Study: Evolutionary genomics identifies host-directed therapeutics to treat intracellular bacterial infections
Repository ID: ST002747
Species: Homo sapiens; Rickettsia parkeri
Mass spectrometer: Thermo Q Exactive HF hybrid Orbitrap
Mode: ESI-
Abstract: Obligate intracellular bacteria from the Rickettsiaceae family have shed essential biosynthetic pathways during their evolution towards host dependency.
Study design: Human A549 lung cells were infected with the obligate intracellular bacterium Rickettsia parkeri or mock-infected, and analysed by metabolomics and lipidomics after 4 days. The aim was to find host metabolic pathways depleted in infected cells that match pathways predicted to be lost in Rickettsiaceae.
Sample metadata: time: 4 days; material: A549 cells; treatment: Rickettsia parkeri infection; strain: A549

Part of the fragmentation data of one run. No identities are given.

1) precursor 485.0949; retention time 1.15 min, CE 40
(53.9195 23) (53.9229 11) (62.9628 54) (78.9577 18) (280.1231 24) (301.7661 6) (301.8035 6) (413.1909 5) (421.3115 21) (455.2343 5) (469.2509 100) (470.2602 5)

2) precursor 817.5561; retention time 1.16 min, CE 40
(153.0561 17) (235.1093 16) (237.2183 14) (301.7889 57) (371.8552 17) (485.2816 100)

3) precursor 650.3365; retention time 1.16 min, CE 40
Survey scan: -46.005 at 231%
(82.9875 7) (102.9184 7) (301.8037 18) (469.2488 7) (473.7012 7) (485.2831 100) (486.2861 26)

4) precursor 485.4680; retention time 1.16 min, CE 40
(53.9195 23) (53.9228 13) (62.9629 51) (78.9577 21) (280.1236 18) (301.7906 8) (413.1887 5) (421.3135 19) (469.2507 100) (470.2627 9)

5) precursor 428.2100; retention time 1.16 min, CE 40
(54.1796 51) (90.7751 55) (95.5428 52) (96.1309 66) (189.4310 56) (301.7795 100)

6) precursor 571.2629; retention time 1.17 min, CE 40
(81.0748 10) (125.0802 12) (144.0827 13) (208.0822 12) (215.2701 16) (223.2786 12) (289.7334 11) (301.7962 41) (316.3372 11) (396.2961 11) (476.5844 14) (486.2853 100) (562.7068 12) (571.2597 15)

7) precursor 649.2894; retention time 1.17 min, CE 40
(117.1503 17) (289.1935 21) (395.2312 21) (485.2796 100)

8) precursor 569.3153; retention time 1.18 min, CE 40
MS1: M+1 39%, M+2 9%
(103.5211 8) (217.5132 9) (256.4236 8) (289.6763 8) (301.7929 31) (485.2826 100)

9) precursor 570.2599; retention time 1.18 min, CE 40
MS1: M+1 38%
(97.9858 7) (111.8848 7) (301.7736 13) (301.8146 13) (443.7702 7) (485.2821 100) (486.2860 11) (523.2828 7) (570.2612 24)

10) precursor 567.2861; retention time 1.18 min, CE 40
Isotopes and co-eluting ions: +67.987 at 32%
(56.0415 7) (62.9625 8) (151.9582 8) (301.7942 32) (322.6730 8) (485.2820 100)

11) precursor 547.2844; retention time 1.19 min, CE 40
(95.9474 77) (143.1882 67) (198.8973 70) (273.1882 83) (301.7762 100) (341.8134 66) (406.2183 68) (442.3808 78) (451.0810 70)

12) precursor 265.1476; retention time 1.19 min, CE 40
(79.9550 5) (96.9588 97) (98.8594 6) (265.1481 100)

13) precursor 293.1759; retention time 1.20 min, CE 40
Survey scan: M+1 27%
(50.9914 9) (74.9410 9) (86.9417 10) (96.9590 32) (136.0885 37) (192.1152 30) (193.1586 79) (220.1460 44) (221.1541 100) (236.1048 84) (249.1866 18) (293.1763 55)

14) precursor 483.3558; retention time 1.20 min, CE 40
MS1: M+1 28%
(52.8846 23) (55.3237 23) (55.5429 20) (61.9872 100) (301.8083 45) (339.3578 23)

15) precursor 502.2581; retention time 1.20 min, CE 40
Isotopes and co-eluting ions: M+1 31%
(78.9581 39) (155.8867 25) (223.0693 27) (277.2190 100) (301.7756 46) (335.9962 26) (449.7385 26)

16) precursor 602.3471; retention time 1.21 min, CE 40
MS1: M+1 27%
(54.0683 36) (59.0127 37) (176.1191 34) (301.7821 60) (303.2325 100)

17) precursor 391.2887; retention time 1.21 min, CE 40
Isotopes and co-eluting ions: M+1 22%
(59.0125 100) (71.9162 3) (76.8813 3) (280.3492 3) (301.7734 4) (301.8051 5) (331.2657 4)

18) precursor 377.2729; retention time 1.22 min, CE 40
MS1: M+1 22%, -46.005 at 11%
(105.9865 35) (150.5088 31) (170.6286 35) (213.5589 32) (301.7684 39) (301.8037 100)

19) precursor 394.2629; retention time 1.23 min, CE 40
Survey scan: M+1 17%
(57.1241 29) (57.5183 26) (61.3964 28) (61.9871 100) (70.4665 24) (72.4068 29) (75.5627 28) (78.6316 31) (129.5551 32) (153.3667 26) (228.9082 28) (301.7857 49)

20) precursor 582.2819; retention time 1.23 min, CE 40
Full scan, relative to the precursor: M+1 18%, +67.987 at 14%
(59.0128 22) (59.9134 18) (72.8826 19) (72.9292 19) (78.9579 23) (204.0343 20) (301.8008 38) (303.2336 100) (500.2783 62)

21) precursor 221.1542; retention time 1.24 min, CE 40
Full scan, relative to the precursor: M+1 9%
(59.0127 2) (151.8770 2) (205.1230 2) (221.1542 100)

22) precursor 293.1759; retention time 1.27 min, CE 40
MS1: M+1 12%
(96.9592 29) (136.0886 32) (192.1148 30) (193.1588 83) (211.9072 9) (220.1470 40) (221.1544 100) (236.1055 64) (249.1853 21) (272.0937 9) (293.1771 61)

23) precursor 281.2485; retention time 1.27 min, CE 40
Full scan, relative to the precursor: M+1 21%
(70.3107 1) (281.2486 100)

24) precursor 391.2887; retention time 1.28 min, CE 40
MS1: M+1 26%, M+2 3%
(59.0125 100) (78.9450 3) (202.1060 4) (301.8021 6)

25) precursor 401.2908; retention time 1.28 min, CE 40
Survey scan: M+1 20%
(76.1120 50) (83.5107 48) (87.4485 46) (162.0125 48) (239.6601 53) (272.4051 47) (298.1926 51) (301.7935 100)

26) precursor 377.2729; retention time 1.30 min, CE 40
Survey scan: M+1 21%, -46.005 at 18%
(251.9443 56) (274.2338 62) (301.8003 100) (360.9504 66)

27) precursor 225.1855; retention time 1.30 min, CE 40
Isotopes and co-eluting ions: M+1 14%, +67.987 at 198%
(72.9061 7) (144.1861 6) (161.9873 6) (225.1852 100)

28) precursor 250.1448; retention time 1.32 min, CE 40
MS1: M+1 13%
(145.9393 3) (202.9483 3) (250.1447 100)

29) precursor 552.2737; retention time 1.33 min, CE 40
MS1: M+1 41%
(61.0685 27) (78.9578 63) (84.0297 23) (121.8619 26) (127.9924 28) (140.0110 34) (225.9133 25) (267.2331 48) (283.2446 65) (301.8054 32) (327.2327 100) (450.2025 33) (550.4018 26)

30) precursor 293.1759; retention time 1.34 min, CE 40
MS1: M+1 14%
(71.0128 18) (96.9591 25) (117.9876 9) (136.0887 40) (177.0933 11) (192.1153 26) (193.1588 81) (220.1459 49) (221.1539 100) (236.1039 58) (249.1856 25) (293.1771 69)

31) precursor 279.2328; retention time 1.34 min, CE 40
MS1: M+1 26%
(53.5761 6) (60.5643 5) (86.1383 4) (95.6342 4) (279.2327 100)

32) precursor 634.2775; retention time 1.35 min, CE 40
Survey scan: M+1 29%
(79.0790 70) (237.1971 74) (301.7786 72) (327.2317 100) (364.7781 72) (432.0068 69) (465.6705 77) (552.2750 79)

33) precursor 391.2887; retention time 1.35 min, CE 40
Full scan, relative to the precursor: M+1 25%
(59.0125 100) (150.1519 3) (301.8000 8)

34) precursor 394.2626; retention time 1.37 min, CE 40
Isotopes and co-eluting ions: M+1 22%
(59.9993 25) (61.9872 100) (67.0698 29) (77.1110 28) (79.0607 30) (250.2476 33) (256.0751 33) (262.8901 28) (301.7818 31)

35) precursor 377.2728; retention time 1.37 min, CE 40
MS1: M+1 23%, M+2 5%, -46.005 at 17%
(54.1069 27) (73.6642 33) (77.9580 29) (81.4896 31) (82.3554 32) (124.3261 31) (301.7934 100)

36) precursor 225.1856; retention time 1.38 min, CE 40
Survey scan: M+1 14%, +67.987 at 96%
(55.5431 4) (63.3894 4) (80.7790 3) (83.5653 3) (106.8673 3) (163.6248 4) (225.1856 100)

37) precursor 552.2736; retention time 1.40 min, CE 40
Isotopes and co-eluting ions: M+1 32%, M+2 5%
(78.9578 32) (214.8932 19) (224.7469 18) (283.2448 41) (301.7973 58) (327.2325 100)

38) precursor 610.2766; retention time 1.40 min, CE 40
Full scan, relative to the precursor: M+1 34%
(78.9581 31) (93.9455 23) (203.9321 27) (228.2424 28) (301.8023 44) (303.2337 100) (367.7206 27) (528.2717 50)

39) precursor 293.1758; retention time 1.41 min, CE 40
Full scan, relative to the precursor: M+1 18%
(53.0519 7) (61.0724 7) (85.0516 9) (96.9590 24) (106.1427 8) (136.0885 23) (192.1154 32) (193.1586 70) (220.1463 51) (221.1539 100) (230.2481 9) (236.1049 76) (249.1867 21) (274.8823 10) (293.1773 75)

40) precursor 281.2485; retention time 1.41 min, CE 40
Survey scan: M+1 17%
(181.9214 1) (281.2485 100)

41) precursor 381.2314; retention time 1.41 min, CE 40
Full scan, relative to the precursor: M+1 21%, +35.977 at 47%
(96.9586 41) (301.7887 17) (307.0102 10) (381.2313 100)

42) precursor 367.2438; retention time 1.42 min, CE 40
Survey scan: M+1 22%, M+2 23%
(55.0051 81) (59.0504 77) (144.1525 80) (202.9878 100) (331.8440 96)

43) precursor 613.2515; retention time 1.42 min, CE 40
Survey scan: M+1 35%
(52.9502 35) (61.9872 100) (242.0429 46) (262.0932 48) (301.7865 66) (303.2324 87)

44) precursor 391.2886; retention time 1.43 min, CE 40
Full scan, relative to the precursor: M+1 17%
(55.9419 2) (59.0125 100) (135.9661 2) (301.7870 5) (331.2705 3)

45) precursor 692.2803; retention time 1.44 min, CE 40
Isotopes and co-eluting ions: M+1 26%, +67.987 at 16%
(117.0592 60) (123.8866 58) (146.8575 56) (279.1744 58) (301.7842 100) (303.2333 73) (500.6647 71) (528.2768 68) (562.6296 66)

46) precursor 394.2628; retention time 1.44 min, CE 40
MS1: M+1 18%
(61.9871 100) (103.8984 27) (301.8121 33) (307.2270 28)

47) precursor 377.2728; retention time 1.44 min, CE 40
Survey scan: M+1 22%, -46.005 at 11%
(63.8869 46) (109.1004 46) (242.2413 53) (254.2604 50) (295.2029 56) (301.7891 100)

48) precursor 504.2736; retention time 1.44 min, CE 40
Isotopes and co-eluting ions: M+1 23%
(234.0311 19) (269.2256 20) (279.2323 100) (301.8020 24) (423.7418 19)

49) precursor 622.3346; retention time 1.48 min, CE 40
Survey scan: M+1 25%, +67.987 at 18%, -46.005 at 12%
(59.0125 43) (72.9579 28) (78.9468 34) (127.0004 100) (301.7841 35) (375.7212 34) (559.2969 34)

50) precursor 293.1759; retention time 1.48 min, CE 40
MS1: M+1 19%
(96.9590 20) (136.0887 37) (192.1152 34) (193.1588 79) (220.1455 62) (221.1541 100) (236.1048 72) (249.1858 22) (274.8821 10) (293.1771 84)

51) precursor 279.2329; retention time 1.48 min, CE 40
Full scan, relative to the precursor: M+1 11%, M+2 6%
(61.6909 6) (129.4247 6) (160.7820 6) (216.6658 6) (279.2327 100)

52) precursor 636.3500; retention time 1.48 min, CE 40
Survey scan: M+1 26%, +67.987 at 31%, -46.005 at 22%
(59.0125 100) (141.0152 89) (205.2197 14) (214.8249 15) (257.8304 16) (301.7998 20)

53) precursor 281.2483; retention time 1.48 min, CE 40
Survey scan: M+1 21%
(281.2482 100)

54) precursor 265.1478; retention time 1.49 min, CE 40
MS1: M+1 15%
(53.5321 5) (96.9588 100) (158.0671 6) (265.1477 89)

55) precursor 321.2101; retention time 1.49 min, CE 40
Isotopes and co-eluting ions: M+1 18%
(59.0880 4) (93.0804 4) (96.9589 94) (113.1054 4) (301.8017 7) (321.2093 100)

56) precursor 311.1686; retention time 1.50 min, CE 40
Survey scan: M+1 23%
(107.8600 7) (183.0112 39) (190.1588 7) (301.7927 12) (311.1676 100)

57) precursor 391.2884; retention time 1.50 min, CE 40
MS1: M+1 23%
(59.0125 100) (91.9959 3) (103.1006 3) (301.7976 6)

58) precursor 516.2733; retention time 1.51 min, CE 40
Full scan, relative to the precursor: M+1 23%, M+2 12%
(78.9584 27) (291.2327 100) (301.7754 36) (301.8100 48)

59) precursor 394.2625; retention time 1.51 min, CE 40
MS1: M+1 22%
(61.9872 100) (147.1410 24) (301.7762 34) (301.8123 37)

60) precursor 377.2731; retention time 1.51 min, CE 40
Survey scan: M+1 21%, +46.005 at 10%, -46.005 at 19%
(57.0740 43) (70.0909 35) (74.8939 36) (218.8089 37) (281.2486 41) (301.7799 100)
